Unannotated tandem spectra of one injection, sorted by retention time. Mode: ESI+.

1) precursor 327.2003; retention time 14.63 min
100.9427 20
192.8608 21
210.8613 18
215.8674 26
220.8510 19
233.8799 34
240.8502 23
245.8546 19
325.1799 29
327.1992 100

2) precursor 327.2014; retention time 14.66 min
192.8530 26
202.8486 20
228.8766 16
230.8468 29
232.8527 20
233.8772 16
245.8598 17
261.8760 26
325.1815 17
327.2003 100

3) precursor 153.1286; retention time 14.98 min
97.0711 10
98.0750 12
109.0648 9
111.0909 7
124.1017 7
125.0987 9
136.0941 8
137.1014 7
138.1075 6
153.1293 100

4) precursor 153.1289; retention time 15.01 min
96.0810 5
98.0703 5
109.0651 5
111.0848 19
112.0967 11
113.0998 5
125.1019 5
138.1054 6
151.1075 5
153.1303 100

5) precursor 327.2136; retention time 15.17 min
202.8638 22
215.8794 58
217.8781 47
220.8537 30
230.8631 22
233.8889 50
235.8830 21
245.8665 20
325.2016 21
327.2136 100

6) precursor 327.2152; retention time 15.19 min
192.8660 31
210.8779 14
215.8799 17
220.8587 18
233.8905 38
235.8901 15
238.8692 17
243.8760 16
325.1973 16
327.2149 100

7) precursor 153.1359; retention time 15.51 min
96.0788 7
97.0818 6
98.0872 9
110.0815 6
111.0903 13
124.0992 7
125.1068 13
127.1110 7
151.1586 9
153.1380 100

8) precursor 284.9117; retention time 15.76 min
115.9655 100
192.8764 85
204.8654 55
210.8870 96
215.8933 52
220.8736 44
228.8981 100
230.8869 58
232.8746 45
233.9012 63

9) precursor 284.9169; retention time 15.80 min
117.9597 35
192.8752 46
210.8871 100
215.8888 47
217.8889 54
220.8731 43
228.9001 50
230.8738 49
235.9008 33
238.8877 38

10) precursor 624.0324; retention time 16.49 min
393.9688 5
413.9763 3
415.9736 3
455.9853 4
475.9909 5
477.9885 8
540.0054 15
558.0154 6
622.0294 100
624.0360 4

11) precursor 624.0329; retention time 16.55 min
331.9542 3
393.9684 4
413.9739 2
455.9886 4
475.9930 4
477.9884 6
540.0063 15
558.0163 6
622.0286 100
624.0298 3

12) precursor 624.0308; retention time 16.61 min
331.9532 2
393.9712 3
413.9767 3
455.9869 4
475.9929 4
477.9889 6
540.0051 14
541.0056 2
558.0159 6
622.0295 100

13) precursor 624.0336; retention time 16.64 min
393.9688 4
413.9742 3
415.9708 3
455.9862 4
475.9919 4
477.9895 5
540.0051 15
558.0142 4
622.0298 100
624.0334 3

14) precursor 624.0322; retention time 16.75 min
393.9690 4
413.9760 3
415.9725 3
455.9876 4
475.9928 4
477.9888 5
540.0055 16
558.0158 5
622.0294 100
624.0303 3

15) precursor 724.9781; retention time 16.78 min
582.0168 23
602.0309 14
681.9503 20
683.9475 30
701.9630 100
702.9678 18
703.9609 65
704.9602 13
711.9568 21
712.9489 24

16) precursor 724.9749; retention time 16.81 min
254.8833 13
496.7199 14
562.0011 13
583.6128 14
602.0126 38
681.9468 26
701.9612 100
702.9474 15
703.9565 47
711.9545 32

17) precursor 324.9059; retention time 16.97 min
170.8658 37
188.8771 100
189.8752 23
190.8761 39
198.8745 27
207.8842 25
216.8679 24
236.8817 23
244.8675 41
245.8657 22

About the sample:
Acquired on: maXis
Method: aqueous extract, maXis
Run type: blank
Title: Human dataset
